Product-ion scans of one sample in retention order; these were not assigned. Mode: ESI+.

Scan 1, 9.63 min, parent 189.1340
peakList = [(93.082,11),(103.954,13),(118.967,24),(121.089,15),(128.965,9),(131.062,9),(134.097,100),(135.100,17),(135.921,6),(143.080,8),(144.084,4),(147.093,13),(148.113,12),(149.120,63),(151.127,13),(159.087,7),(160.112,14),(173.110,25),(174.111,11),(175.084,14)]

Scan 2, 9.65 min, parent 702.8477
peakList = [(129.989,7),(153.088,7),(158.964,8),(191.065,11),(223.093,8),(226.953,100),(227.955,13),(249.145,9),(294.938,23),(305.131,8),(324.146,7),(336.929,7),(349.155,9),(362.926,35),(372.165,8),(384.307,6),(389.132,7),(396.924,7),(411.117,8),(430.918,18),(441.269,9),(491.207,7)]

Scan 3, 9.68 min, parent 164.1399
peakList = [(104.042,4),(107.082,8),(108.079,4),(119.071,6),(120.078,19),(121.036,3),(121.088,15),(130.066,3),(131.021,2),(133.091,6),(134.097,38),(135.104,100),(136.110,10),(137.106,4),(137.160,3),(145.094,7),(146.101,6),(147.110,6),(148.114,14),(149.083,3),(149.119,28),(150.123,5)]

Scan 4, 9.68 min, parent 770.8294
peakList = [(136.113,13),(226.953,100),(242.920,10),(275.200,9),(294.944,24),(310.915,11),(314.914,8),(349.274,10),(362.853,10),(362.927,70),(364.925,8),(393.297,9),(400.899,11),(413.257,9),(430.847,8),(430.911,18),(472.895,10),(500.856,8),(542.916,9),(556.950,8),(586.860,12),(713.473,9)]

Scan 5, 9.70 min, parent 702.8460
peakList = [(158.966,12),(216.927,7),(226.953,100),(227.958,13),(263.203,9),(280.894,9),(294.936,20),(322.943,11),(330.171,7),(347.183,8),(362.848,9),(362.926,45),(363.281,7),(363.933,8),(364.313,7),(489.417,9),(499.392,12),(560.807,7),(567.435,7),(600.856,8),(634.898,11),(658.905,12)]

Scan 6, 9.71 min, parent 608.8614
peakList = [(123.118,9),(133.983,8),(135.003,8),(181.091,11),(200.952,100),(226.956,16),(254.891,10),(265.966,9),(268.966,8),(270.970,18),(283.254,8),(289.139,10),(310.936,8),(311.301,8),(320.861,11),(336.926,19),(388.222,9),(404.918,15),(430.933,8),(483.369,9),(544.359,9),(576.406,9)]

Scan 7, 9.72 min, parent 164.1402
peakList = [(94.068,6),(107.090,5),(118.069,7),(118.100,2),(120.081,14),(121.085,6),(133.075,7),(134.096,67),(134.149,3),(135.104,100),(136.106,28),(137.071,3),(143.819,3),(148.110,18),(149.120,25),(150.122,7),(164.144,12)]

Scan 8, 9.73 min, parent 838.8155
peakList = [(158.966,12),(226.953,68),(227.956,12),(243.945,14),(294.943,22),(336.268,12),(362.924,28),(363.928,25),(364.944,17),(428.899,12),(429.225,13),(430.913,100),(430.957,25),(431.921,12),(432.921,16),(434.909,16),(497.490,15),(566.896,12),(701.262,13),(753.822,12),(767.550,19),(777.002,16)]

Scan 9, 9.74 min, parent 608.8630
peakList = [(107.968,9),(158.971,7),(200.952,100),(201.037,8),(219.056,9),(226.955,29),(231.928,8),(235.125,8),(239.129,8),(265.949,7),(270.972,9),(310.947,9),(331.881,8),(336.870,9),(336.925,15),(354.212,8),(367.904,11),(419.313,7),(503.858,7),(554.388,7),(577.343,8),(605.414,9)]

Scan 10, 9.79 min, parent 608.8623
peakList = [(158.962,10),(200.953,100),(201.955,9),(202.966,9),(218.960,10),(226.952,17),(241.919,8),(252.884,8),(265.135,11),(265.965,10),(273.180,10),(280.908,9),(283.257,9),(291.231,12),(294.870,10),(303.901,9),(315.031,8),(336.929,15),(355.063,9),(379.907,10),(544.048,9),(545.465,9)]

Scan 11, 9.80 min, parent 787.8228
peakList = [(158.963,25),(174.971,21),(200.950,17),(226.953,100),(242.923,16),(242.948,17),(310.930,18),(311.927,30),(312.029,16),(336.939,16),(378.920,18),(380.920,20),(385.248,17),(404.910,18),(407.007,18),(420.850,17),(514.889,22),(585.468,20),(652.479,17),(774.452,17),(785.496,19),(785.697,28)]

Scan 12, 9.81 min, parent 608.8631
peakList = [(129.982,11),(135.001,9),(158.966,15),(200.953,100),(201.956,9),(202.992,9),(216.927,9),(226.952,17),(265.964,26),(266.968,12),(268.934,11),(270.028,8),(270.859,9),(301.212,10),(310.933,9),(334.169,9),(336.932,31),(467.312,11),(502.904,10),(541.346,12),(575.548,11),(605.496,10)]

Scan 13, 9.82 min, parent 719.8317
peakList = [(158.965,11),(200.955,13),(200.963,11),(201.049,12),(206.123,10),(218.922,11),(226.954,100),(242.949,12),(243.947,29),(244.163,11),(310.927,17),(311.921,11),(378.919,24),(381.247,11),(421.913,12),(446.917,15),(450.896,13),(454.877,11),(462.870,11),(470.860,11),(475.288,15),(718.330,11)]

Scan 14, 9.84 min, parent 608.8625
peakList = [(135.003,6),(158.964,9),(168.080,9),(192.921,6),(193.037,6),(200.952,100),(226.955,12),(265.962,7),(268.946,6),(283.110,6),(336.928,22),(337.923,7),(362.929,7),(366.909,7),(378.916,7),(384.850,7),(393.301,6),(404.923,9),(407.273,6),(493.119,7),(499.401,6),(605.491,7)]

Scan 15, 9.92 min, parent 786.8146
peakList = [(159.975,27),(217.115,22),(226.952,100),(242.926,28),(265.955,26),(294.931,26),(295.157,29),(378.901,24),(430.911,36),(431.322,21),(434.863,21),(444.872,25),(459.390,34),(498.904,39),(499.921,23),(515.002,21),(515.887,58),(580.993,22),(582.769,25),(583.892,33),(651.868,28),(743.558,22)]

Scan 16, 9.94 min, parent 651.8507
peakList = [(120.996,18),(135.005,17),(158.966,33),(174.939,20),(180.054,17),(193.085,17),(226.954,100),(227.959,16),(242.923,45),(243.942,42),(250.154,16),(308.901,17),(310.926,15),(315.222,16),(336.926,17),(362.933,26),(378.821,17),(421.888,15),(432.393,16),(516.430,15),(537.320,17),(623.794,16)]

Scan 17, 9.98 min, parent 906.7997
peakList = [(133.086,17),(158.964,18),(174.939,15),(226.951,100),(227.950,17),(294.947,15),(343.204,18),(362.927,42),(420.879,16),(430.922,79),(456.848,20),(498.906,37),(499.895,25),(500.807,17),(505.866,16),(566.883,48),(598.858,18),(635.878,16),(702.791,18),(702.855,21),(752.763,19),(774.591,17)]

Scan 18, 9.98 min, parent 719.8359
peakList = [(158.961,24),(200.953,32),(226.951,100),(242.923,18),(243.943,21),(244.981,15),(265.965,15),(270.980,16),(294.935,15),(310.942,15),(313.165,16),(364.283,19),(378.914,34),(379.918,24),(404.917,18),(447.907,15),(449.215,15),(499.886,15),(517.440,16),(650.417,15),(650.879,15),(656.742,15)]

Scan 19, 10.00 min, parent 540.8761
peakList = [(132.985,10),(135.001,20),(158.965,19),(162.946,11),(191.068,16),(198.997,11),(200.953,100),(201.961,13),(226.952,23),(252.872,13),(265.960,12),(269.139,14),(289.139,11),(298.115,10),(312.827,12),(317.215,16),(323.244,13),(396.184,12),(437.290,9),(471.287,9),(509.333,10),(538.816,12)]

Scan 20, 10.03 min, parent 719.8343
peakList = [(129.989,9),(159.967,10),(167.072,13),(174.955,10),(200.954,27),(226.951,100),(242.948,9),(243.943,29),(244.925,10),(310.930,11),(312.124,9),(336.936,13),(362.920,20),(378.919,16),(401.230,11),(413.263,10),(430.914,9),(444.889,11),(446.897,23),(612.898,14),(621.401,10),(660.485,10)]

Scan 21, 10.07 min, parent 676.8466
peakList = [(129.991,12),(158.968,20),(200.954,100),(226.953,47),(265.961,19),(268.941,12),(268.967,11),(270.849,11),(291.166,11),(299.198,15),(336.928,39),(353.179,11),(355.843,15),(363.956,14),(404.916,19),(406.946,12),(434.884,12),(439.891,13),(444.876,12),(578.659,12),(592.834,13),(666.827,16)]

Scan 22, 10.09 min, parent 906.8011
peakList = [(135.052,16),(174.939,13),(206.145,15),(226.952,51),(265.965,13),(334.030,12),(354.092,12),(362.929,72),(420.873,12),(430.914,100),(431.916,15),(485.915,15),(498.902,16),(498.908,37),(503.255,14),(533.350,13),(556.949,13),(566.891,30),(573.872,12),(608.873,12),(635.876,17),(695.890,13)]

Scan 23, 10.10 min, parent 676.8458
peakList = [(101.067,15),(135.005,20),(140.148,20),(200.953,36),(226.950,28),(270.979,16),(280.174,19),(294.933,17),(311.933,14),(336.928,62),(362.923,21),(382.292,14),(404.912,100),(405.910,23),(406.963,17),(466.215,16),(466.563,14),(472.897,51),(540.882,17),(640.954,20),(673.509,18),(674.439,18)]

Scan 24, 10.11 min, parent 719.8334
peakList = [(158.963,24),(200.951,20),(226.953,100),(227.953,18),(229.141,22),(242.935,24),(243.943,23),(244.984,24),(265.963,18),(275.157,18),(308.889,19),(310.930,19),(311.928,21),(337.919,19),(362.932,32),(381.288,20),(393.288,19),(446.918,19),(447.908,21),(518.422,21),(582.317,20),(587.544,18)]

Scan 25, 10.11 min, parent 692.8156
peakList = [(158.967,17),(200.952,23),(201.958,14),(216.926,25),(217.927,13),(218.921,13),(226.954,100),(265.963,19),(268.943,14),(282.969,15),(286.906,14),(326.914,16),(336.928,18),(337.857,15),(353.906,25),(362.917,13),(420.891,23),(424.110,13),(474.908,13),(532.877,15),(537.822,17),(689.493,13)]

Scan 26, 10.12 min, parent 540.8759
peakList = [(158.963,33),(160.968,11),(197.984,11),(200.952,100),(202.957,12),(205.084,13),(227.962,11),(254.926,12),(255.124,14),(265.958,13),(270.973,16),(279.159,14),(371.121,13),(381.160,11),(408.361,13),(471.204,14),(472.336,12),(481.206,14),(481.319,15),(483.308,12),(538.880,19),(539.351,13)]

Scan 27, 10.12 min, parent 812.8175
peakList = [(107.963,17),(158.125,21),(158.963,20),(200.949,34),(213.950,16),(226.951,100),(228.948,19),(336.930,27),(362.926,21),(378.902,21),(404.905,30),(406.953,27),(444.372,25),(473.449,19),(475.925,17),(498.900,28),(540.888,51),(542.914,19),(608.871,35),(673.909,18),(676.872,18),(768.432,17)]

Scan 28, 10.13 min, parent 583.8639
peakList = [(117.092,18),(135.003,22),(158.969,42),(175.951,15),(200.949,23),(226.952,100),(230.925,20),(242.929,23),(244.974,22),(252.871,15),(294.938,19),(337.169,15),(383.168,16),(393.174,15),(398.869,17),(405.923,19),(436.270,18),(469.339,15),(497.241,17),(527.465,14),(538.843,15),(577.701,15)]

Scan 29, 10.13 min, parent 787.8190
peakList = [(90.976,21),(132.987,20),(158.966,18),(169.048,16),(174.944,17),(226.950,100),(243.940,17),(294.939,16),(310.918,16),(310.943,18),(311.913,18),(362.925,30),(378.912,28),(379.909,29),(395.926,22),(415.263,20),(446.897,29),(447.903,21),(448.940,17),(473.934,18),(540.892,16),(582.877,23)]

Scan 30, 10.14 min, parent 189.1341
peakList = [(91.069,11),(117.073,11),(130.962,12),(131.961,20),(133.856,13),(134.097,100),(135.101,20),(135.133,5),(135.869,13),(148.110,16),(149.120,80),(150.120,13),(159.087,16),(159.107,13),(162.126,16),(169.072,17),(173.109,15),(174.120,19),(176.136,20)]

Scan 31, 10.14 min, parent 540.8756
peakList = [(121.060,12),(129.991,13),(133.992,14),(135.003,13),(158.968,15),(162.941,20),(181.083,16),(200.954,100),(201.958,15),(226.952,16),(227.954,16),(245.159,12),(291.156,14),(320.092,16),(334.977,17),(362.917,11),(472.237,15),(538.344,14),(538.492,14),(538.571,12),(539.268,15),(539.356,12)]

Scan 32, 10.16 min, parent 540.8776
peakList = [(129.990,13),(133.978,11),(135.003,12),(158.961,12),(176.977,15),(193.119,9),(199.977,10),(200.951,100),(201.958,13),(221.127,13),(226.956,11),(253.876,12),(265.958,13),(279.155,12),(288.892,9),(339.160,10),(467.255,11),(525.145,9),(538.297,13),(538.381,9),(539.203,11),(539.346,14)]

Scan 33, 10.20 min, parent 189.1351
peakList = [(100.075,11),(105.073,11),(106.911,9),(115.049,17),(117.056,21),(121.093,25),(132.078,9),(134.097,100),(134.133,5),(135.101,16),(137.090,14),(148.113,19),(149.120,99),(150.126,27),(151.127,17),(151.957,9),(158.032,8),(160.111,20),(173.109,16),(174.115,31),(175.121,20)]

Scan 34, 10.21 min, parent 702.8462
peakList = [(90.979,8),(158.075,7),(158.963,13),(226.952,100),(227.947,6),(294.874,8),(294.942,21),(355.085,6),(362.923,33),(363.939,6),(364.940,7),(392.883,6),(430.910,18),(434.792,6),(459.403,7),(495.371,7),(498.907,7),(561.477,8),(569.480,7),(650.876,8),(675.835,8),(699.360,7)]

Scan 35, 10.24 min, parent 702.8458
peakList = [(158.963,12),(190.094,5),(200.952,5),(226.953,100),(228.957,4),(235.912,7),(294.937,9),(303.118,5),(362.927,31),(362.974,5),(364.887,4),(364.925,5),(371.187,5),(381.153,5),(385.239,5),(405.142,5),(430.854,5),(430.912,9),(447.912,5),(474.424,5),(572.861,5),(599.861,4)]

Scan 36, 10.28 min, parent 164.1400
peakList = [(47.978,4),(91.056,6),(93.093,4),(104.050,4),(106.062,5),(107.084,4),(108.083,4),(119.065,3),(120.082,29),(121.086,15),(130.063,4),(133.095,4),(134.054,3),(134.097,58),(134.860,3),(135.104,100),(136.109,8),(148.112,21),(149.120,27),(150.086,3),(150.118,4),(164.143,11)]

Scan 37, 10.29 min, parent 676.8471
peakList = [(74.041,15),(105.940,14),(158.961,33),(198.985,13),(200.952,100),(226.950,29),(244.981,13),(265.959,45),(268.943,14),(269.968,12),(270.977,34),(277.181,15),(332.228,14),(336.927,86),(378.926,14),(403.046,13),(404.353,12),(404.916,28),(488.810,13),(609.465,14),(673.555,14),(674.572,13)]

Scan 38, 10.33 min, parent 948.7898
peakList = [(158.965,18),(174.939,15),(200.955,21),(216.927,17),(226.954,100),(227.954,21),(244.978,20),(257.038,20),(270.980,19),(326.878,23),(331.290,20),(333.195,16),(362.913,19),(406.955,25),(469.926,17),(472.906,35),(502.492,18),(560.836,17),(607.814,16),(608.876,35),(673.881,16),(676.848,22)]

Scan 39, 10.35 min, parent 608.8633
peakList = [(103.021,11),(128.958,13),(158.964,12),(192.942,10),(200.952,100),(227.968,11),(228.961,12),(265.962,9),(268.858,10),(268.939,13),(269.008,10),(270.976,14),(273.153,9),(336.925,29),(337.931,9),(362.860,12),(366.908,13),(371.102,10),(445.296,11),(446.914,10),(494.339,10),(605.423,12)]

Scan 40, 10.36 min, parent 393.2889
peakList = [(149.044,28),(158.965,100),(188.985,78),(190.897,81),(261.106,64),(312.334,90),(322.246,52),(335.239,71),(375.208,57),(391.208,95)]

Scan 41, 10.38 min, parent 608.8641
peakList = [(123.118,11),(158.965,16),(166.165,9),(197.976,11),(200.953,100),(202.963,10),(216.915,9),(226.951,51),(243.936,9),(265.959,14),(268.962,13),(269.871,9),(270.974,29),(310.922,9),(320.854,9),(336.932,26),(420.871,9),(434.890,10),(498.396,8),(576.392,13),(606.396,17),(606.509,12)]

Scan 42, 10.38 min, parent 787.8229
peakList = [(158.968,18),(163.073,17),(226.951,100),(233.184,18),(243.935,16),(310.926,29),(311.934,20),(312.971,20),(336.932,21),(362.917,23),(378.911,23),(379.917,30),(401.948,21),(444.859,17),(448.942,18),(488.837,18),(530.871,18),(555.227,16),(598.853,18),(629.524,20),(692.802,17),(702.437,16)]

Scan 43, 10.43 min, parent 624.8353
peakList = [(148.935,19),(158.965,38),(200.951,46),(216.921,70),(226.952,100),(228.958,39),(266.959,18),(270.967,18),(276.933,18),(305.170,26),(329.923,20),(336.929,27),(354.896,35),(356.140,20),(388.905,21),(408.913,22),(419.786,18),(420.867,21),(514.281,22),(528.802,17),(597.175,17),(621.425,35)]

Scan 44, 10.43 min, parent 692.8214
peakList = [(125.132,23),(135.003,22),(159.972,15),(165.085,18),(200.953,33),(216.922,66),(217.938,18),(218.918,21),(226.952,100),(233.114,17),(285.937,19),(307.968,17),(333.955,17),(352.903,34),(353.893,16),(391.905,17),(417.884,16),(421.895,16),(422.891,16),(438.198,17),(487.364,19),(540.906,17)]

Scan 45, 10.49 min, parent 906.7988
peakList = [(158.964,13),(191.064,11),(200.952,13),(226.948,45),(242.920,10),(259.064,14),(291.971,11),(294.936,16),(336.929,17),(342.905,13),(362.928,45),(364.917,12),(417.207,12),(430.912,100),(431.910,11),(472.911,12),(498.903,47),(499.918,11),(500.877,11),(566.886,24),(571.465,11),(634.889,16)]

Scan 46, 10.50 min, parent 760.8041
peakList = [(127.147,19),(158.965,28),(200.952,15),(208.958,15),(216.921,36),(226.950,100),(268.932,18),(270.983,19),(285.926,16),(299.087,16),(336.930,54),(352.893,48),(362.926,19),(393.300,17),(421.884,19),(430.918,26),(472.915,27),(472.921,38),(475.342,17),(558.805,18),(627.317,16),(727.665,16)]

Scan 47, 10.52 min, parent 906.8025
peakList = [(136.003,16),(158.964,14),(216.923,14),(226.951,70),(227.950,25),(228.951,20),(294.934,15),(352.912,17),(362.925,67),(364.946,14),(385.355,14),(430.915,100),(491.942,18),(498.902,48),(499.905,15),(566.886,40),(577.384,18),(608.950,20),(634.100,17),(634.884,30),(636.883,14),(837.778,14)]

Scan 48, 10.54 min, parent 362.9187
peakList = [(90.979,10),(148.110,12),(158.965,100),(159.969,8),(160.968,12),(204.084,9),(219.092,5),(226.952,25),(232.057,13),(240.053,11),(249.160,12),(284.303,11),(334.350,6),(360.361,10),(361.207,11)]

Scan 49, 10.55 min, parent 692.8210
peakList = [(133.997,15),(158.961,40),(200.957,21),(216.926,63),(217.945,17),(226.952,100),(265.964,15),(284.921,15),(294.941,16),(311.294,17),(336.930,24),(352.905,36),(402.961,15),(420.881,16),(430.936,15),(434.903,17),(436.881,14),(475.269,16),(527.834,17),(553.469,16),(582.878,14),(690.495,20)]

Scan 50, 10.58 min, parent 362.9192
peakList = [(90.976,10),(90.995,19),(149.016,16),(158.965,100),(159.972,13),(160.968,13),(226.946,35),(229.006,14),(230.066,20),(237.869,15),(281.115,17),(284.293,13),(295.130,13),(346.209,12),(361.221,6)]

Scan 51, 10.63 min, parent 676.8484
peakList = [(135.003,27),(151.149,17),(158.960,18),(200.954,100),(201.961,16),(226.955,51),(268.936,16),(336.927,62),(337.927,15),(362.929,15),(381.309,20),(401.952,20),(404.910,43),(430.914,23),(437.208,18),(445.120,18),(469.280,15),(472.899,38),(473.923,16),(474.957,16),(515.920,17),(540.880,14)]

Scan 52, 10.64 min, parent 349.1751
peakList = [(147.105,100),(173.086,98),(240.961,75),(242.050,88),(263.149,58),(291.170,63),(304.204,94),(347.164,63)]

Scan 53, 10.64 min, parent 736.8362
peakList = [(108.950,18),(216.924,18),(226.952,100),(288.997,15),(294.933,16),(313.024,20),(351.225,15),(362.928,30),(377.308,20),(404.918,15),(472.778,19),(493.335,19),(505.190,16),(509.337,16),(523.333,15),(550.903,17),(569.884,16),(571.857,21),(600.847,17),(634.893,15),(699.992,15),(734.549,19)]

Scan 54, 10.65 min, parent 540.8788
peakList = [(90.978,17),(129.989,15),(135.005,40),(137.111,11),(197.976,14),(200.952,100),(221.965,13),(226.951,34),(227.962,24),(230.932,14),(252.913,16),(265.962,13),(271.003,17),(334.992,15),(362.868,17),(366.913,12),(398.870,13),(403.194,17),(421.255,14),(480.805,20),(497.278,13),(502.867,11)]

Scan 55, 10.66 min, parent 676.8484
peakList = [(132.988,11),(174.952,11),(200.951,100),(201.960,15),(202.961,11),(218.928,11),(226.951,34),(254.882,13),(265.958,15),(268.963,13),(270.977,12),(276.933,11),(328.929,11),(336.926,39),(337.932,12),(369.200,12),(378.919,11),(404.917,11),(430.913,12),(518.881,12),(520.855,13),(673.582,12)]

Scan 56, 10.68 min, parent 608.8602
peakList = [(129.988,11),(135.004,12),(158.966,10),(197.982,8),(200.953,100),(201.957,9),(226.953,25),(227.956,12),(265.959,21),(268.939,15),(268.969,10),(269.943,9),(270.979,26),(271.984,9),(283.264,9),(336.927,15),(400.856,9),(413.283,14),(465.326,8),(577.841,9),(583.404,10),(606.384,9)]

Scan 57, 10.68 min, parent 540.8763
peakList = [(90.982,14),(129.996,19),(135.004,19),(140.953,19),(150.130,15),(158.965,26),(181.086,16),(200.954,100),(221.978,16),(226.949,18),(243.942,13),(265.958,16),(269.864,18),(336.918,13),(341.143,14),(395.206,17),(440.292,15),(473.302,13),(488.270,14),(494.255,14),(538.580,13),(539.246,13)]

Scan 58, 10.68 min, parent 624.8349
peakList = [(90.974,17),(129.987,12),(135.006,20),(158.964,33),(165.018,15),(200.956,38),(216.925,20),(226.952,100),(227.954,11),(228.946,12),(244.978,17),(265.968,13),(283.117,15),(319.096,14),(336.929,13),(339.179,12),(361.221,13),(362.922,13),(366.913,12),(381.297,12),(434.903,15),(590.332,15)]

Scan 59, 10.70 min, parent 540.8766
peakList = [(132.987,30),(135.004,40),(136.006,18),(158.964,13),(175.954,17),(197.972,12),(198.983,14),(200.953,100),(201.952,16),(202.995,13),(226.951,14),(233.117,14),(239.949,18),(270.990,12),(275.160,12),(298.930,16),(330.838,11),(336.943,16),(359.234,11),(436.225,14),(471.179,15),(539.292,13)]

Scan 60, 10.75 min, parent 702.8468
peakList = [(90.976,6),(158.964,16),(226.952,100),(227.953,9),(229.973,6),(265.141,4),(294.940,27),(295.939,4),(298.922,5),(329.159,7),(347.186,5),(354.912,5),(362.925,31),(363.166,5),(363.920,4),(391.112,5),(430.914,29),(498.906,5),(499.377,4),(501.448,5),(556.869,5),(666.784,5)]

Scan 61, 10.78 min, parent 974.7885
peakList = [(158.964,22),(174.942,10),(226.953,100),(228.952,11),(265.952,8),(294.934,8),(362.923,18),(363.933,11),(430.917,27),(498.904,39),(499.908,10),(500.905,10),(566.887,30),(568.996,11),(634.876,24),(634.952,9),(637.841,10),(693.552,8),(699.376,10),(702.863,20),(770.890,9),(800.775,11)]

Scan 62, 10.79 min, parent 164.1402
peakList = [(106.066,5),(107.086,5),(108.086,3),(118.079,5),(118.963,3),(119.076,4),(120.079,30),(121.090,5),(122.094,5),(132.085,6),(133.089,4),(134.097,63),(135.104,100),(136.110,11),(137.155,4),(138.897,1),(146.098,6),(148.113,5),(149.120,18),(150.091,5),(150.126,3)]

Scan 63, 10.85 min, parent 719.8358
peakList = [(158.967,42),(201.051,23),(211.029,22),(226.954,100),(227.955,22),(242.925,46),(243.938,37),(244.950,24),(279.120,23),(294.944,23),(309.296,25),(320.210,23),(353.980,23),(362.933,72),(377.433,22),(378.916,55),(424.164,25),(448.840,24),(514.886,24),(678.758,23),(687.590,23),(717.551,22)]

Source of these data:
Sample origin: Acropora yongei
Mass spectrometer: maXis
Preparation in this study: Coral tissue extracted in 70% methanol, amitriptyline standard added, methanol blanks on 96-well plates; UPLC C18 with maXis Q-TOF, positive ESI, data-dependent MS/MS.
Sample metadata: material: coral tissue extract; extract: 70% methanol; method: C18 UPLC, positive ESI, maXis Q-TOF
Data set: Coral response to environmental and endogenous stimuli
